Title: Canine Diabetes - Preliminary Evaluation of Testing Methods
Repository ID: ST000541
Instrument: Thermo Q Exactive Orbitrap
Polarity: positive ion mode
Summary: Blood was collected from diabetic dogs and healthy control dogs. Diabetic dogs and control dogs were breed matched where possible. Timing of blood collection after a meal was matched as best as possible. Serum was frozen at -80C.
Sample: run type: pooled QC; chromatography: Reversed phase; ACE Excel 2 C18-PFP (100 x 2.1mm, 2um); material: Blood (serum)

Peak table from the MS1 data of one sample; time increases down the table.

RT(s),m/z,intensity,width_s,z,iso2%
674,205.1037,6.2e5,2,2,-
674,184.5904,2.9e5,2,2,-
674,217.1428,2.9e5,2,1,-
674,89.5066,9.7e5,5,-,-
675,82.0220,5.3e5,2,-,-
675,90.5067,1.2e6,10,-,-
675,89.0080,2.7e5,3,-,-
675,317.1949,2.5e5,3,1,-
675,215.1636,4.0e5,3,1,-
676,255.1582,7.8e5,2,1,-
676,237.1475,3.4e5,2,1,-
676,277.1402,3.2e5,3,1,-
676,272.1843,2.4e5,2,1,-
676,89.0080,2.7e5,1,-,-
677,375.2001,6.0e5,2,1,-
677,392.2267,4.6e5,2,1,-
677,257.1738,2.9e5,2,1,-
677,134.0444,5.6e5,2,-,-
677,273.2528,3.3e5,12,-,-
677,227.5904,2.8e5,2,2,-
678,311.1455,7.6e5,2,1,-
678,432.3097,7.5e5,2,1,6
678,414.2990,3.0e5,2,1,-
678,306.1901,8.2e5,2,1,-
678,450.3203,7.3e5,2,1,5
678,265.1504,3.7e5,2,2,-
678,229.1428,6.4e5,2,1,-
678,101.0598,5.7e5,2,-,-
678,82.5371,2.7e5,11,-,-
678,184.5721,2.5e5,2,2,-
678,205.0854,2.4e5,2,2,-
678,89.5066,9.4e5,2,-,-
678,102.0608,2.7e5,12,-,-
678,251.1804,1.1e6,13,-,-
679,92.5223,2.8e5,15,-,-
679,88.0756,2.7e5,30,-,-
679,211.1687,2.5e5,18,-,-
679,158.1536,1.5e6,2,1,-
679,198.1484,2.5e5,2,-,-
679,180.1378,2.4e5,2,1,-
680,89.5066,9.4e5,1,-,-
680,268.1875,4.6e5,15,1,-
680,443.2631,8.0e5,2,1,4
680,461.2735,6.6e5,2,1,-
680,314.2314,6.3e5,2,1,-
680,174.6012,3.8e5,13,-,-
680,271.1895,3.2e5,2,1,-
681,89.5066,8.9e5,1,-,-
681,70.0124,5.9e5,11,-,-
681,91.5044,5.0e5,9,-,-
681,89.0080,2.5e5,1,-,-
681,82.0220,4.9e5,1,-,-
681,225.1954,4.3e5,2,1,-
682,89.5066,9.6e5,3,-,-
682,90.5067,1.2e6,5,-,-
682,389.2158,1.3e6,3,1,4
682,82.0220,4.4e5,2,-,-
682,214.0849,3.0e5,3,2,-
683,406.2425,9.4e5,3,1,4
683,234.5982,5.2e5,3,2,-
683,89.0080,2.5e5,2,-,-
683,229.1427,4.8e5,3,1,-
683,201.1116,3.0e5,3,1,-
683,90.5067,1.1e6,4,-,-
683,271.1894,2.7e5,2,-,-
684,411.1978,5.9e5,3,1,-
684,351.1767,4.6e5,2,1,-
684,346.2213,4.0e5,2,1,-
685,151.5326,4.1e5,2,2,-
685,143.5466,1.8e6,2,-,-
685,164.0599,9.8e5,2,2,-
685,229.0489,8.7e5,2,2,-
685,154.0334,8.3e5,2,2,-
685,186.0545,7.4e5,2,2,-
685,173.0461,5.8e5,2,2,-
685,249.5622,5.2e5,2,2,-
685,310.1014,4.2e5,2,1,-
685,172.0455,4.0e5,2,-,-
685,145.5299,3.2e5,2,-,-
685,151.0347,2.8e5,5,-,-
685,257.0800,2.7e5,2,2,-
685,144.0483,2.6e5,2,-,-
685,193.5726,2.5e5,2,2,-
685,569.2165,2.5e5,2,1,-
685,386.1376,2.4e5,2,1,-
685,575.2333,2.4e5,1,1,-
685,103.0540,3.5e5,2,1,-
685,207.0539,3.5e5,2,2,-
685,149.0593,3.4e5,2,-,-
685,152.5327,3.4e5,2,2,-
685,131.0491,2.8e5,2,-,-
686,171.1374,2.7e5,4,-,-
686,450.3204,5.6e5,2,1,-
686,248.5544,5.2e5,2,-,-
686,301.0742,3.6e5,2,1,-
686,70.0124,4.5e5,2,-,-
686,146.0597,4.7e5,3,1,-
687,268.0594,6.7e5,2,2,-
687,173.5388,5.6e5,2,-,-
687,147.0677,2.5e5,3,-,-
687,296.0910,2.4e5,2,2,-
687,163.0519,1.8e6,2,2,-
687,130.0647,1.7e6,2,1,-
687,231.0758,1.5e6,2,1,-
687,172.0382,8.8e5,2,2,-
687,171.0379,6.5e5,2,2,-
687,132.0804,4.3e5,2,-,-
687,183.5652,4.3e5,2,2,-
687,173.0360,3.4e5,2,-,-
687,187.0863,2.8e5,2,-,-
687,384.1218,2.8e5,2,-,-
687,151.5440,2.5e5,2,-,-
687,117.0562,2.5e5,2,-,-
687,142.5387,2.4e5,3,-,-
687,476.1939,2.4e5,1,2,-
687,328.0594,5.6e5,3,1,-
687,350.2065,3.7e5,2,1,-
687,139.9876,3.7e5,3,-,-
687,246.0649,3.4e5,2,-,-
687,151.5250,3.0e5,2,-,-
687,365.1926,2.6e5,2,-,-
687,304.1406,2.5e5,2,-,-
688,90.5066,9.9e5,1,-,-
688,424.3258,2.9e5,5,-,-
688,70.0124,5.0e5,1,-,-
688,91.5044,4.6e5,3,-,-
689,89.5066,9.8e5,4,-,-
689,89.0081,2.6e5,3,-,-
689,102.0061,2.5e5,1,-,-
689,82.5371,2.6e5,16,-,-
689,91.5044,5.2e5,2,-,-
689,90.5067,1.4e6,3,-,-
689,89.5066,1.1e6,2,-,-
689,227.1635,7.1e5,3,1,-
689,70.0124,5.2e5,3,-,-
689,105.0908,4.1e5,2,-,-
690,245.1740,5.4e5,2,1,-
690,89.0080,2.4e5,2,-,-
691,82.0220,3.8e5,1,-,-
691,89.5066,9.1e5,1,-,-
691,275.1845,7.0e5,2,1,-
691,371.2053,6.3e5,2,1,-
691,328.2473,4.4e5,2,1,-
691,151.0750,3.4e5,4,-,-
691,427.1630,2.9e5,2,1,-
691,214.0847,8.2e5,2,2,-
691,70.0124,5.5e5,1,-,-
692,92.5223,2.4e5,4,-,-
692,70.0124,5.6e5,4,-,-
693,89.5066,1.0e6,1,-,-
693,169.1582,3.9e5,4,1,-
693,102.0065,2.4e5,3,-,-
694,89.5066,1.1e6,3,-,-
694,82.0221,4.8e5,4,-,-
694,95.0438,2.7e5,11,-,-
694,89.0081,2.9e5,4,-,-
695,73.0646,7.0e5,2,1,-
695,311.2184,2.8e5,2,1,-
695,92.5223,2.4e5,50,-,-
696,289.2364,1.0e6,2,1,-
696,145.1220,9.1e5,2,1,-
696,102.0066,2.5e5,6,-,-
696,89.0080,2.8e5,4,-,-
696,89.5066,1.0e6,5,-,-
696,91.5044,5.8e5,8,-,-
697,70.0124,5.2e5,2,-,-
697,82.0221,4.6e5,5,-,-
697,182.1171,3.4e5,2,1,-
697,239.1633,2.9e5,2,1,-
698,295.2258,9.7e5,3,1,-
698,266.1742,3.2e5,2,1,-
698,279.1560,2.8e5,2,1,-
698,257.1738,8.2e5,2,1,-
698,316.2472,1.6e6,2,1,3
699,353.2288,1.5e6,3,1,-
699,313.2363,7.3e5,4,1,-
699,226.1268,3.3e5,4,2,-
699,205.6137,1.2e6,4,2,-
700,95.0437,2.3e5,4,-,-
700,348.2007,1.1e6,2,1,-
700,353.1560,7.2e5,2,1,-
700,113.0593,3.7e5,3,-,-
700,211.1322,3.3e5,2,1,-
700,70.0124,5.2e5,6,-,-
701,89.0080,2.8e5,1,-,-
701,89.5066,1.1e6,2,-,-
701,82.0220,4.2e5,1,-,-
701,303.1792,4.1e5,2,1,-
701,89.0080,3.1e5,1,-,-
703,89.0080,2.9e5,2,-,-
703,229.1427,4.0e5,2,1,-
703,215.1269,2.9e5,4,1,-
703,95.0437,2.3e5,5,-,-
704,285.2051,1.5e6,2,1,-
704,212.1112,8.4e5,2,2,-
704,191.5980,4.0e5,2,2,-
704,102.0065,2.3e5,5,-,-
704,325.1975,1.5e6,2,1,3
704,337.1973,2.4e5,2,1,-
704,89.0080,2.6e5,1,-,-
705,221.0926,1.1e6,2,2,-
705,385.2206,7.4e5,2,1,-
705,257.1735,6.1e5,2,1,-
705,82.0221,4.4e5,4,-,-
705,89.5066,1.0e6,3,-,-
706,102.0608,2.4e5,18,-,-
707,89.0081,3.1e5,2,-,-
707,89.5066,1.1e6,1,-,-
707,70.0124,5.1e5,4,-,-
707,82.0220,5.0e5,3,-,-
707,309.1298,9.4e5,2,1,-
707,304.1744,5.4e5,2,1,-
707,113.0593,3.9e5,2,-,-
708,88.0756,2.3e5,60,-,-
708,102.0063,2.4e5,11,-,-
708,89.5066,1.1e6,2,-,-
709,91.5044,6.5e5,11,-,-
710,89.5066,1.1e6,1,-,-
710,82.0221,5.1e5,3,-,-
711,365.1925,2.8e5,2,1,-
711,82.0221,4.5e5,3,-,-
711,343.2105,3.6e5,2,1,-
711,360.2369,3.4e5,2,1,-
713,91.5044,7.0e5,4,-,-
713,214.0889,3.1e5,2,1,-
714,482.3677,3.8e5,5,-,-
714,231.1584,2.7e5,2,-,-
715,89.5066,1.2e6,2,-,-
716,70.0124,5.0e5,6,-,-
716,82.0221,4.5e5,3,-,-
716,89.5066,1.2e6,2,-,-
718,82.0220,4.6e5,3,-,-
718,383.2392,3.9e5,2,1,-
719,89.0081,3.5e5,8,-,-
719,91.5044,7.5e5,8,-,-
720,70.0124,4.5e5,2,-,-
721,89.0080,3.9e5,3,-,-
722,70.0124,4.3e5,3,-,-
722,171.1010,3.8e5,3,1,-
722,317.2312,3.8e5,2,1,-
722,339.2132,2.9e5,2,1,-
722,189.1117,3.1e5,3,1,-
723,228.1004,1.2e6,3,2,-
723,89.5066,1.1e6,4,-,-
723,399.2363,9.0e5,3,1,-
723,248.6137,1.7e6,3,2,-
723,473.1670,2.8e5,3,1,45
723,455.1944,2.4e5,3,1,-
724,89.0081,3.2e5,2,-,-
724,185.1531,3.0e5,5,1,-
726,230.2472,7.8e5,2,1,-
726,82.0221,3.9e5,6,-,-
726,262.1430,3.8e5,3,-,-
726,89.0081,3.5e5,3,-,-
727,277.1791,9.4e5,2,1,-
727,70.0124,4.7e5,3,-,-
727,89.5066,1.1e6,1,-,-
728,89.5066,1.1e6,1,-,-
728,352.0411,6.4e5,2,1,7
728,89.0081,3.8e5,1,-,-
728,105.0909,6.0e5,2,1,-
729,241.1791,6.2e5,2,1,-
729,251.1270,5.6e5,2,1,-
729,259.1898,2.8e5,2,1,-
729,89.5066,1.1e6,1,-,-
729,257.1739,9.4e5,2,1,-
729,70.0125,4.1e5,2,-,-
729,299.1843,1.0e6,2,1,-
729,129.0907,8.7e5,2,1,-
729,198.5878,7.6e5,2,2,-
729,219.1010,5.3e5,2,2,-
730,216.0958,3.0e5,2,2,-
730,89.0081,3.8e5,1,-,-
730,89.0081,3.7e5,1,-,-
731,171.1375,7.0e5,3,1,-
731,186.2212,3.2e5,2,1,-
731,209.1531,3.0e5,4,1,-
731,89.5066,1.2e6,2,-,-
732,89.5066,1.2e6,2,-,-
732,70.0124,3.9e5,2,-,-
733,317.2313,7.5e5,2,1,-
733,82.0221,3.7e5,4,-,-
733,299.2208,3.2e5,2,1,-
733,339.2133,2.5e5,2,1,-
733,89.0081,4.2e5,4,-,-
734,89.5066,1.2e6,2,-,-
735,89.0080,4.0e5,1,-,-
735,82.0220,3.5e5,3,-,-
737,70.0124,3.9e5,3,-,-
737,540.4094,3.5e5,5,1,-
739,70.0124,3.6e5,2,-,-
739,89.0081,3.9e5,3,-,-
739,82.0220,3.8e5,3,-,-
739,89.5066,1.3e6,3,-,-
740,413.2862,2.9e5,2,1,-
740,129.1272,7.0e5,3,1,-
741,82.0220,3.3e5,1,-,-
741,327.0070,2.8e5,3,1,99
741,448.2894,1.5e6,2,1,5
741,255.6215,7.4e5,2,2,-
741,235.1082,6.1e5,2,2,-
742,453.2448,1.2e6,2,1,5
742,413.2520,4.9e5,2,1,-
742,357.2777,2.5e5,2,1,-
743,82.0220,3.5e5,1,-,-
744,177.0541,7.1e5,3,1,-
744,89.0080,4.1e5,4,-,-
744,223.0958,6.7e5,2,1,-
744,89.5066,1.3e6,3,-,-
744,354.2838,1.1e6,3,1,-
746,89.5065,1.4e6,2,-,-
746,89.0080,4.2e5,2,-,-
746,191.1425,6.1e5,2,-,-
746,82.0220,3.2e5,4,-,-
747,286.1428,2.8e5,2,1,-
748,70.0124,3.8e5,8,-,-
748,89.0081,4.3e5,2,-,-
748,215.1635,2.8e5,2,1,-
748,278.2081,3.2e5,8,-,-
750,89.5066,1.3e6,3,-,-
750,89.0080,4.4e5,4,-,-
750,245.1740,3.7e5,2,1,-
751,70.0124,3.8e5,7,-,-
751,89.5065,1.3e6,2,-,-
751,228.1194,1.1e6,2,2,-
751,257.6189,3.8e5,2,2,-
751,407.3004,9.7e5,2,1,-
751,768.5365,4.8e5,2,1,14
751,773.4918,3.0e5,2,1,15
753,82.0220,3.4e5,3,-,-
753,104.1067,2.4e5,3,-,-
753,468.3074,1.2e6,3,1,4
753,199.1687,8.3e5,3,1,-
753,209.1530,7.9e5,2,1,-
754,111.1164,4.2e5,3,1,-
754,256.2262,3.9e5,15,1,-
754,217.1791,2.4e5,2,-,-
754,89.5065,1.3e6,3,-,-
754,89.0080,4.3e5,3,-,-
755,82.0220,2.9e5,1,-,-
756,308.1247,6.1e5,5,1,-
756,179.1062,1.1e6,3,1,-
756,89.5066,1.4e6,2,-,-
756,82.0220,3.0e5,2,-,-
757,219.1122,4.4e5,2,1,-
757,263.1018,3.3e5,2,1,-
757,70.0124,3.0e5,1,-,-
758,70.0124,3.0e5,1,-,-
758,82.0220,2.9e5,1,-,-
759,89.5065,1.4e6,2,-,-
759,89.0081,5.1e5,4,-,-
759,518.3231,2.9e5,2,1,12
759,89.0080,4.3e5,2,-,-
760,140.0679,1.7e6,8,1,-
760,542.3228,4.8e5,2,1,-
760,331.2105,3.7e5,2,1,-
760,290.2080,3.1e5,2,1,-
760,268.2262,3.1e5,2,1,-
760,348.2368,2.4e5,2,1,-
760,353.1926,4.0e5,2,1,-
761,331.2466,2.6e5,2,1,-
761,180.1014,5.3e5,2,1,-
761,257.1734,1.1e6,2,1,-
761,490.3362,3.1e5,2,1,-
761,275.1843,2.3e5,2,1,-
761,427.2672,1.9e6,2,1,5
761,242.1160,1.8e6,2,2,-
761,501.1980,7.8e5,2,1,42
761,499.1976,3.3e5,2,1,-
761,483.2274,3.3e5,2,1,-
762,74.0600,6.0e5,38,-,-
763,140.0679,1.5e6,24,-,-
763,70.0124,2.9e5,12,-,-
764,89.5065,1.4e6,6,-,-
764,89.0080,4.7e5,3,-,-
765,208.0982,9.6e5,3,2,-
766,437.1923,3.0e5,2,1,-
766,299.2571,2.8e5,2,1,-
766,88.0756,2.3e5,133,-,-
767,89.5066,1.5e6,3,-,-
767,110.5219,1.1e6,179,-,-
767,89.0081,5.6e5,5,-,-
767,494.3231,1.2e6,3,1,6
771,89.5066,1.4e6,2,-,-
771,89.0081,4.9e5,1,-,-
771,91.0083,2.6e5,2,-,-
771,82.0221,2.7e5,12,-,-
771,89.0081,5.7e5,3,-,-
771,91.0274,3.0e5,31,-,-
771,70.0124,2.6e5,10,-,-
773,478.2919,4.1e5,2,1,-
773,89.5065,1.6e6,1,-,-
773,91.0083,2.6e5,3,-,-
773,294.2629,2.5e5,3,1,-
774,89.5065,1.4e6,1,-,-
774,502.2916,6.8e5,2,1,5
776,91.0083,2.3e5,2,-,-
776,89.5066,1.4e6,2,-,-
777,339.2496,3.0e5,2,1,-
777,281.2467,7.7e5,2,1,-
